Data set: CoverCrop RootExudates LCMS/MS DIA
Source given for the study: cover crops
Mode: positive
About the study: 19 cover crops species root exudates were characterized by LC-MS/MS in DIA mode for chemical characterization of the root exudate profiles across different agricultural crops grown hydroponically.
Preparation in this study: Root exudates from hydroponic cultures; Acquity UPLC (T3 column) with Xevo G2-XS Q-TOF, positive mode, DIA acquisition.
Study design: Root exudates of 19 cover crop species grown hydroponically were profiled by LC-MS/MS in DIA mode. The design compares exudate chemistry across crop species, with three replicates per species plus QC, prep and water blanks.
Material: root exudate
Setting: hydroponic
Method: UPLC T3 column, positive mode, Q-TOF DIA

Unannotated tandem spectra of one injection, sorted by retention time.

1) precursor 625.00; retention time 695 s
95.085   1377
98.962   4299
100.076   4699
100.958   1598
124.087   2885
133.085   1500
201.046   7968
229.142   1454
255.233   3703
279.093   7948
282.222   1719
283.263   3603
301.077   3244
369.299   3095
399.307   2356
413.324   5195
425.288   1390
429.320   1490
443.333   5629
457.349   6977
458.353   1481
473.344   1451
479.263   2593
487.362   3796
501.376   3967
525.349   9999
525.850   4941
526.352   1500
531.386   1820
545.275   3215
545.403   2571
566.624   3457
589.430   1725
612.555   7406
613.558   2394
620.411   2438

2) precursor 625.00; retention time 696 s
98.962   4377
100.076   5322
100.958   1798
124.087   3249
133.087   1728
134.097   1728
201.047   8520
255.232   4477
279.094   8578
280.098   1599
282.223   2925
283.264   5180
301.077   4140
313.169   1985
369.298   3418
399.308   2440
413.323   6332
425.289   1819
429.314   1911
443.334   6835
457.348   7280
473.346   1577
479.262   2175
487.364   3354
501.378   4336
525.350   8886
525.854   4401
531.387   2182
545.274   6274
545.403   2861
566.623   3935
580.431   1598
589.430   1565
612.556   9999
613.561   3659
620.409   2685

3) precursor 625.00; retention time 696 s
98.962   4050
100.076   4697
124.087   2722
133.086   1642
134.097   2247
201.047   8476
255.233   4277
279.094   9999
280.097   1600
282.222   5590
283.264   4526
301.076   5000
313.168   2457
359.218   1810
369.298   2619
399.307   2517
413.324   4987
443.334   7821
457.349   6703
458.355   1505
473.346   1752
479.263   3130
487.362   3130
501.376   3630
525.349   5576
525.852   3108
531.389   2337
545.273   8783
545.404   2457
566.624   3457
575.416   1618
580.427   1560
589.430   1636
612.557   9682
613.560   3073
620.409   1891

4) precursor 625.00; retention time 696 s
98.962   4094
100.077   4731
124.087   2763
134.097   3061
201.047   6855
255.233   2905
279.094   6879
280.096   1527
282.223   7529
283.263   3796
284.295   2008
301.075   3086
313.168   2683
315.162   1561
359.220   1654
369.297   1744
399.306   2037
413.324   4204
443.333   5864
457.348   4799
473.343   1424
479.264   2741
487.361   2971
501.375   3054
525.350   4567
525.854   2357
531.389   1931
545.274   9999
545.401   2196
546.277   2213
566.625   3069
575.412   1478
589.432   1697
612.556   7289
613.560   2339
620.406   2347

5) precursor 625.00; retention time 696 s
98.962   3230
100.076   3637
124.088   2279
134.097   2993
201.046   6332
255.232   1517
279.094   6606
282.222   8481
283.223   1481
283.262   1780
284.296   2558
301.076   3569
313.167   2842
369.299   1789
399.309   1875
413.323   3571
429.316   1400
443.332   5600
444.339   1372
457.294   1526
457.349   3940
466.535   2116
479.262   2174
487.361   2304
495.339   1539
501.377   2729
517.329   1992
525.350   2949
531.392   1424
545.274   9999
545.405   1979
546.277   2077
566.623   2119
612.557   4367
613.561   1638
620.407   1736

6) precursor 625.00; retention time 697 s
98.962   2851
100.076   3501
124.088   2043
134.096   2912
201.046   6210
279.094   6396
282.222   8725
283.224   1723
283.265   1599
284.295   3154
301.077   2578
313.168   3132
315.161   1315
359.219   1556
369.299   1503
399.306   1545
413.323   3244
429.320   1366
443.333   5717
444.336   1273
457.350   3762
466.535   1996
473.344   1398
479.263   2165
487.362   2270
495.341   1340
501.380   2276
517.327   3899
525.348   2284
531.386   1582
545.273   9999
545.403   1413
546.277   1970
566.622   1567
575.417   1330
612.558   2988

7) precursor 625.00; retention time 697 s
98.962   2983
100.076   3379
124.087   2279
134.097   2688
201.046   6982
229.141   1294
279.094   6889
282.222   8905
283.225   1766
283.263   1273
284.295   3674
301.076   3130
313.168   3022
369.298   1565
399.308   1770
413.324   3291
429.321   1117
443.333   5629
444.336   1129
457.293   1131
457.350   3889
466.535   1952
479.263   2261
487.360   2357
495.342   2391
501.375   2578
517.330   8407
518.334   2292
525.348   1987
531.391   1872
545.273   9999
545.402   1723
546.277   2136
566.624   1235
612.557   1648
620.409   1710

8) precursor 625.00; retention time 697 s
95.086   797
98.962   2152
100.076   2431
100.957   782
124.087   1556
134.097   1616
201.047   4191
279.094   3801
282.222   5444
283.225   1130
284.295   2949
301.076   1784
313.168   1904
315.163   837
369.298   1099
399.308   1355
413.323   2280
443.333   3957
444.340   847
457.350   2505
466.537   1568
479.265   1506
487.360   1703
495.346   2768
496.350   799
501.374   1986
517.330   9999
518.333   2817
525.348   1193
531.388   1181
540.536   1074
545.273   6298
545.402   1258
546.279   1265
566.626   972
620.412   1490

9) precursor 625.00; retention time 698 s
98.962   1601
100.076   2085
124.087   1296
134.097   775
201.047   3459
228.233   654
279.094   2834
282.223   2673
283.264   666
284.294   1916
301.076   1637
313.168   1010
369.299   674
399.308   909
413.325   1842
443.333   2737
457.350   2143
461.361   756
466.536   829
479.264   1150
487.361   1526
495.346   2946
496.351   914
501.378   1421
517.330   9999
518.333   3147
519.333   594
525.348   951
531.390   1001
540.536   1009
545.274   3791
545.402   828
546.277   638
598.393   593
620.410   1133
620.910   652

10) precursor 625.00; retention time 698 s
98.962   1194
100.076   1687
124.087   989
133.087   561
134.097   481
201.047   2763
228.232   715
279.094   2695
282.222   1070
284.294   1162
301.077   1189
313.168   601
369.298   480
399.309   784
413.325   1315
429.319   441
443.335   1899
457.350   1603
466.536   511
473.348   583
479.262   895
487.360   943
495.346   2842
496.350   938
501.378   1067
517.329   9999
518.333   3081
519.335   532
525.349   737
531.387   742
540.537   817
545.273   1954
545.403   712
598.399   556
620.410   894
620.913   620

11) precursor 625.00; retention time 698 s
98.961   903
100.076   1350
124.087   794
133.088   558
201.047   2420
228.231   623
229.141   417
279.093   2293
282.222   543
284.295   958
301.075   963
369.298   543
399.213   593
399.309   633
413.323   1022
429.320   465
443.335   1703
457.348   1528
461.360   471
479.262   707
487.360   991
495.346   3325
496.350   954
501.377   996
517.330   9999
518.333   3181
519.338   601
525.348   781
531.389   561
540.534   839
545.273   1164
545.400   554
598.394   635
620.408   997
620.912   613
621.413   447

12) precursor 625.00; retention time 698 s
98.962   1236
100.076   1626
109.102   445
124.087   917
133.087   463
201.047   3183
228.232   725
279.094   2890
280.097   454
284.295   600
301.077   1132
369.299   599
399.211   678
399.310   826
413.323   1019
443.335   1706
457.350   1597
461.363   617
473.343   495
479.261   744
487.361   978
495.346   3818
496.350   994
501.376   1000
517.330   9999
518.334   3103
519.335   486
525.347   832
531.389   582
533.305   453
540.537   830
545.275   823
545.404   562
598.395   726
620.411   1025
620.914   706

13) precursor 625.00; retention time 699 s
95.085   595
98.962   1332
100.076   1817
124.087   1054
201.047   3142
228.234   727
279.094   2861
284.295   500
301.075   971
369.297   586
399.212   1056
399.309   952
413.325   1167
429.324   532
443.335   2007
444.338   497
457.348   1568
473.349   529
479.263   648
487.359   1119
495.346   4006
496.351   1268
501.376   902
517.331   9999
518.332   2812
519.338   594
525.348   713
540.536   1015
545.275   579
545.401   665
575.414   530
598.399   883
598.900   551
620.408   1147
620.910   734
621.414   600

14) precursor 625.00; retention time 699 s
95.086   651
98.962   1644
100.076   2012
124.088   1451
201.047   3586
279.093   3618
280.099   671
290.190   752
301.076   1299
369.300   837
399.211   1379
399.308   846
413.324   1321
443.334   2043
457.349   1839
473.347   724
479.263   1006
487.360   1413
495.346   3982
496.351   1094
501.377   1288
509.345   878
517.331   9999
518.333   2954
525.350   1018
531.386   623
540.536   997
545.273   593
545.402   790
575.414   625
598.396   1324
598.899   740
603.445   546
620.410   1633
620.910   1097
621.406   679

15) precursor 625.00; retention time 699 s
98.962   2272
100.076   2820
100.957   943
124.087   2138
201.046   5195
229.144   958
279.093   5566
280.097   914
283.264   839
290.191   1036
301.076   1564
369.299   998
399.211   1675
399.309   1606
413.324   2213
443.335   3418
457.349   2898
479.261   989
487.360   1866
495.347   4047
496.349   1224
501.377   1900
509.342   1151
517.331   9999
518.335   2644
525.349   1017
531.389   1151
540.535   1214
545.278   1126
545.403   1071
589.432   909
598.397   2368
598.901   1243
620.410   2373
620.912   1346
621.404   1081

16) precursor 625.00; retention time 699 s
98.961   3261
100.076   5278
124.087   3171
133.086   1305
201.047   8153
229.143   1498
279.094   8124
280.100   1329
290.191   1761
301.076   2095
369.300   1949
399.211   2331
399.308   2346
413.323   3357
429.316   1626
443.335   5239
457.349   4492
473.346   1421
479.266   2178
487.360   3271
495.346   4812
496.352   1297
501.377   2666
509.344   1815
517.332   9999
518.336   3083
525.348   1803
531.386   1334
545.277   1526
545.407   1769
564.608   1306
598.395   3808
598.899   2035
620.410   4362
620.913   2702
621.402   1787

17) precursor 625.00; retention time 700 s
95.086   1583
98.962   4050
100.076   6078
100.957   1448
124.087   3298
201.047   9999
279.093   9521
290.192   2483
301.076   2785
369.297   1582
399.210   1482
399.309   2678
413.325   3796
429.320   2076
443.335   5795
457.348   4975
473.345   1863
479.261   2082
487.361   3942
495.347   2739
501.377   3005
509.348   1649
517.334   6996
518.334   1603
525.348   2524
531.389   2429
545.278   1429
545.404   2103
564.608   2104
575.418   1821
589.431   1446
598.399   4401
598.896   2186
603.442   1488
620.409   4467
620.911   2846

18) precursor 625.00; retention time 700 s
98.962   3698
100.076   5922
100.958   1476
124.087   3227
201.046   9999
229.143   1620
279.094   9853
280.098   1706
283.264   1390
290.191   1887
301.075   2876
369.299   1847
399.309   2417
413.325   4162
429.318   2051
443.336   5205
457.350   5297
473.348   1583
479.263   2357
487.357   3393
495.348   1433
501.376   3366
517.333   2907
525.350   1509
531.387   1961
545.402   2320
564.609   3298
565.617   1241
566.620   1226
575.408   1610
589.430   1301
598.398   5371
598.896   2807
603.439   1506
620.412   4331
620.913   2802

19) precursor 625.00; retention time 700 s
95.087   1510
98.962   4172
100.076   4953
100.959   1534
124.088   3637
201.047   9579
229.142   1454
279.094   9999
280.099   1666
290.191   1717
301.077   2746
369.298   1254
399.309   2656
413.323   3315
427.211   1448
429.318   1726
443.334   4741
457.348   4204
473.347   1577
479.265   1877
487.361   3776
501.378   2425
525.348   1632
531.387   1919
545.409   1766
564.609   3232
565.612   1266
575.413   1295
576.382   1417
598.396   3906
598.900   3567
599.399   1355
603.448   1446
620.412   4233
620.911   2282
621.410   1985

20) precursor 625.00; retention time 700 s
95.085   1231
98.962   3003
100.076   4802
100.957   1244
124.087   2937
133.086   1225
201.047   8651
229.142   1604
279.093   9999
280.097   1673
290.190   1656
301.076   2634
369.298   1424
399.310   2473
413.323   3261
427.209   1367
429.315   1291
443.335   4790
457.349   3989
473.349   1367
479.263   1799
487.360   3330
501.375   2805
525.349   1428
531.387   2002
545.401   1813
564.609   3010
566.625   1262
575.416   1533
589.431   1226
598.396   4013
598.898   2729
599.400   1282
603.449   1950
620.412   3842
620.908   2158

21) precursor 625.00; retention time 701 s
95.087   1133
98.962   4069
100.076   5444
100.956   1317
124.087   3383
133.087   1377
201.047   8979
229.141   1277
279.093   9999
280.098   1211
290.190   2159
301.076   2627
369.297   1138
399.309   2507
413.324   3535
427.214   1644
429.319   1515
443.334   4245
457.350   4287
479.263   1876
487.360   3300
501.377   2719
531.389   2367
545.402   1586
564.609   2883
565.614   1076
575.419   1296
576.384   1113
598.396   4978
598.900   2712
599.401   1343
603.441   1699
619.439   1117
620.410   3906
620.910   2147
621.417   1670

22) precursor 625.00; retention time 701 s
95.087   1271
98.962   4045
100.076   6157
100.958   1490
124.087   3266
133.085   1393
201.046   9999
229.140   1456
279.094   8935
280.096   1485
290.192   1876
301.075   2917
369.298   1816
399.305   2473
413.323   3252
427.210   1545
436.341   1496
443.334   5048
444.341   1357
457.349   4609
473.346   1559
479.262   1976
487.361   4035
501.376   2871
509.345   1282
525.350   1556
531.385   2242
545.403   2455
564.608   2293
575.416   1719
576.385   2003
598.396   4936
598.899   2456
620.412   3230
620.911   2156
621.404   1805

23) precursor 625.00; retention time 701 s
69.994   1258
95.086   1427
98.961   3733
100.076   6288
100.958   1457
109.101   1258
124.087   3737
133.086   1363
201.047   9999
229.141   1467
279.094   9877
280.098   1557
290.192   1417
301.074   2553
369.297   1468
399.309   2291
413.324   3469
427.212   2284
429.320   1208
443.334   4729
457.349   4011
473.346   1645
479.263   2035
487.359   3139
501.378   2925
509.344   1643
531.384   2230
545.405   1786
564.608   2178
576.383   2556
598.397   4555
598.899   3195
603.456   1224
620.410   3308
620.911   1969
621.412   1810

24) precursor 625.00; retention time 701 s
98.962   3120
100.076   5439
100.957   1198
124.087   3481
201.047   9569
229.142   1811
279.094   9999
280.097   1675
290.193   1588
301.076   2453
399.311   2595
413.323   3112
427.210   1980
429.319   1477
443.334   3745
457.350   4108
473.349   1544
479.263   2036
487.361   3457
501.379   2820
509.345   2741
531.389   1636
545.404   1857
559.421   1359
564.609   1892
575.410   1645
576.385   2147
576.889   1478
589.428   1159
598.396   4448
598.900   3012
599.397   1337
603.438   1446
620.412   2458
620.911   1434
621.409   1387

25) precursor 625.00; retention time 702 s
98.962   3608
100.076   5185
100.957   1285
124.087   3237
201.047   9999
229.143   1748
279.094   9760
280.097   1545
290.192   1439
301.078   3344
369.297   1557
399.310   2232
413.325   3501
427.211   2524
429.319   1555
443.335   4428
457.348   4272
473.343   1307
479.262   1832
487.361   2871
501.377   2607
509.346   4228
517.368   1372
531.388   1614
545.403   1774
559.417   1321
564.611   1586
576.384   2776
576.884   1543
589.427   1295
598.396   4182
598.899   2776
599.399   1302
603.442   1484
620.410   2479
620.911   1296

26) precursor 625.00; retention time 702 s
95.086   1476
98.962   4040
100.076   5331
100.957   1732
124.087   4069
133.087   1766
201.047   9843
229.142   1551
279.094   9999
280.097   1730
301.076   3303
399.309   2146
413.324   3379
427.212   3066
429.322   1517
443.334   4638
457.350   5410
473.346   1664
479.264   2018
487.361   3664
501.376   2810
509.346   5331
510.348   1548
517.372   1601
531.389   2221
545.407   1634
554.370   1858
559.417   1680
564.609   1893
576.386   3354
576.886   2066
598.397   4499
598.897   2468
603.444   1559
620.410   2406
620.911   1620

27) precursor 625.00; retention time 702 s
91.055   1478
98.962   4096
100.076   5825
100.958   1617
124.088   4062
133.087   1471
201.047   9999
229.142   1769
279.093   9369
280.099   1698
301.077   2878
369.296   1659
399.309   2614
413.324   3515
425.297   1731
427.212   2783
443.334   4350
457.350   4108
473.346   1699
479.265   2154
487.361   3471
501.375   3579
509.346   6811
510.344   1743
545.406   1612
554.372   2030
559.419   1537
564.609   1521
566.620   1472
576.386   4028
576.884   2329
589.428   1587
598.397   4558
598.899   2573
620.410   2756
621.403   1620

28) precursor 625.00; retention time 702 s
91.054   1609
95.087   1961
98.962   3415
100.076   5512
109.102   1570
124.087   3127
201.047   9818
229.143   1382
279.094   9999
280.098   1548
301.076   2396
399.309   2243
413.324   2851
425.296   1601
427.210   2566
443.336   4309
457.349   4355
473.348   1543
479.262   1728
487.361   3142
501.375   3242
509.345   6171
510.350   1571
531.388   2229
545.403   2176
554.371   2281
559.423   1803
564.608   1417
575.411   1731
576.384   3520
576.884   2292
598.397   3613
598.897   2046
603.447   1413
620.412   2104
621.404   1404

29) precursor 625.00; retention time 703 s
91.055   1324
95.086   1653
98.962   4165
100.076   5829
124.087   3708
133.085   1354
201.047   9999
229.143   1454
279.094   9423
280.098   1565
301.075   2380
399.307   2644
413.323   3481
425.299   1671
427.210   2566
429.317   1500
443.334   4121
457.351   4265
473.347   1865
479.262   1710
487.361   3615
501.374   3171
509.346   4548
517.372   1474
531.390   2265
545.405   1693
554.368   2323
554.872   1593
559.419   1638
564.609   1561
576.384   3933
576.884   2058
577.388   1749
598.396   3493
598.898   2340
620.409   1576

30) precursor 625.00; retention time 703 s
81.071   1318
91.055   1372
95.085   1924
98.961   3632
100.076   6083
121.101   1295
124.088   4035
124.966   1382
201.046   9735
229.144   1747
279.094   9999
280.096   1515
301.076   2832
369.298   1534
399.307   2795
413.324   3598
427.210   3366
429.321   1932
443.334   4443
457.349   4304
473.347   1810
479.263   2055
487.362   3308
501.374   3535
509.345   3737
525.346   1451
531.387   2110
554.370   2959
554.872   1804
559.420   1756
576.385   4597
576.885   2524
577.387   1405
598.396   3156
598.900   2517
620.409   1913

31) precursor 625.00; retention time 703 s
91.055   1328
95.086   1717
98.962   3188
100.076   5136
109.101   1222
124.087   2929
201.047   9999
229.142   1296
279.094   9789
280.098   1616
301.076   2607
319.223   1282
369.300   1319
399.309   2403
413.325   3108
427.212   2500
429.318   1566
443.333   4287
457.350   4309
473.348   1228
479.264   2040
487.363   2866
501.377   2954
509.346   1711
531.388   1704
545.401   1598
554.370   4101
554.870   2179
559.421   1795
575.413   1204
576.384   3838
576.885   2600
598.397   2915
598.900   1545
603.448   1151
620.414   1565

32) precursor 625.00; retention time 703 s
81.070   1193
91.055   1351
95.085   1326
98.961   2883
100.076   4892
100.957   1099
109.102   1208
124.087   2549
201.047   9662
229.139   1673
279.094   9999
280.097   1716
301.076   3108
399.309   2278
413.325   2741
427.210   2744
429.321   1097
443.334   3720
457.349   3147
473.347   1334
479.260   1442
487.361   2829
501.374   2832
531.389   1694
545.405   1549
554.371   4301
554.872   2403
559.415   1894
575.418   1213
576.385   5092
576.886   2632
577.385   1313
589.432   1129
598.397   2475
598.898   1753
620.409   1107

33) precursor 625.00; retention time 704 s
91.055   1078
95.086   1234
98.962   2885
100.077   4919
100.957   1070
109.102   1073
124.087   2944
133.086   1190
201.047   9999
229.142   1097
279.093   8246
280.098   1477
301.077   2447
369.299   1147
399.307   1852
413.326   2627
427.210   2339
429.320   1250
439.379   1035
443.334   3069
457.349   3042
473.346   1297
479.261   1301
487.358   2408
501.374   2309
531.386   1577
545.399   1252
554.370   4724
554.872   2546
559.417   2058
575.413   1132
576.385   3903
576.886   2553
577.388   1407
598.398   2252
598.899   1413

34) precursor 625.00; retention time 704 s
91.055   1440
95.086   1452
98.962   3977
100.076   5585
109.102   1257
124.087   3371
201.047   9999
229.141   1655
279.093   9315
280.098   1412
283.264   1189
301.076   2971
369.299   1401
399.310   2754
413.322   3054
427.212   3562
429.318   1526
443.335   4895
457.350   4074
473.345   1542
479.261   1793
487.361   3352
501.376   2693
517.373   1126
531.390   2062
545.404   1758
554.370   7148
554.873   3798
555.373   1733
559.417   2376
575.414   1432
576.385   5541
576.886   3164
577.387   1744
598.395   2373
621.410   1144

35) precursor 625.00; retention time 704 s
91.054   1211
95.086   1300
98.962   3530
100.076   5371
109.103   1545
124.088   3232
124.966   1286
133.087   1478
201.046   9999
229.142   1354
279.094   9516
280.099   1135
301.076   2575
369.297   1251
399.309   2383
413.321   2624
427.210   3303
429.320   1670
443.334   4065
457.350   4170
473.345   1618
479.264   1741
487.361   3005
501.375   2490
531.390   1712
545.399   1594
554.370   7582
554.872   3899
555.372   1610
559.419   2319
575.413   1289
576.384   4880
576.885   2873
577.389   1658
598.396   2030
598.901   1269

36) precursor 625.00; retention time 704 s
91.055   1545
98.962   3203
100.076   5331
109.102   1243
121.102   1218
124.087   3366
133.087   1466
201.046   9145
229.142   1255
279.094   9999
280.097   2042
283.264   1454
301.076   3220
369.299   1299
399.307   2480
413.324   2971
427.210   3064
429.319   1361
443.335   4450
457.349   4179
473.349   1521
479.262   1651
487.358   3354
501.375   2981
531.388   1986
545.403   1852
554.369   8774
554.872   5078
555.372   2267
559.416   1758
561.380   1505
575.409   1527
576.384   6078
576.886   3342
577.397   1297
598.399   1783

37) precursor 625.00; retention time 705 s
69.994   1165
91.055   1118
95.086   1340
98.962   2978
100.076   5087
100.956   1122
124.087   3134
133.088   1448
201.046   9135
229.143   1460
279.093   9130
280.096   1588
284.294   2859
301.075   2373
399.307   2406
413.324   2632
427.211   2876
429.317   1170
443.335   3960
457.350   3650
473.347   1670
479.263   1334
487.359   2663
501.377   2387
517.377   1116
531.392   1581
545.404   1573
554.371   9999
554.871   5151
555.376   2394
559.423   2009
576.384   5156
576.884   2444
577.391   1312
589.299   1117
598.397   1733

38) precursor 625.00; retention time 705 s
91.055   1093
95.086   1437
98.961   2768
100.076   4414
124.087   2636
133.087   1246
201.046   8149
229.141   1133
279.094   8891
280.098   1515
284.295   5678
301.075   2140
399.309   2302
406.332   1509
413.325   2600
427.212   3015
441.307   1114
443.336   3506
457.350   3086
458.355   1169
473.347   1283
479.263   1204
487.361   3288
501.378   1927
515.393   1285
531.389   1488
545.404   1344
554.370   9999
554.873   5839
555.374   2151
559.418   1832
564.610   1164
576.382   4834
576.884   2793
577.387   1366
598.398   1341

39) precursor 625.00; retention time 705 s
95.085   935
98.962   2614
100.076   3589
124.087   2301
201.047   6049
229.142   1192
279.094   6674
280.099   1036
283.266   882
284.296   9999
285.300   1886
301.075   1489
360.324   1071
369.299   980
399.307   1509
406.330   1374
413.324   1826
427.211   2109
429.318   976
443.336   2536
457.348   2790
473.346   1182
479.264   1168
487.362   2450
501.375   1413
515.394   1277
531.387   1335
554.370   8974
554.874   5815
555.375   2047
559.418   1291
576.384   4018
576.887   2097
577.391   1105
589.300   865
598.396   1192

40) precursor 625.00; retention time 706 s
91.056   506
95.085   516
98.962   1319
100.076   2082
100.958   485
109.102   515
124.087   1301
201.047   3757
229.140   490
250.179   881
279.094   3625
284.295   9999
285.299   1960
301.077   1008
360.324   732
399.308   962
406.330   987
413.324   961
427.210   1131
443.335   1644
457.350   1372
473.346   685
479.262   606
487.360   1134
501.378   955
515.391   633
531.387   659
545.406   716
554.371   5615
554.871   3496
555.372   1282
559.416   724
576.384   2279
576.883   1294
589.431   493
590.383   596
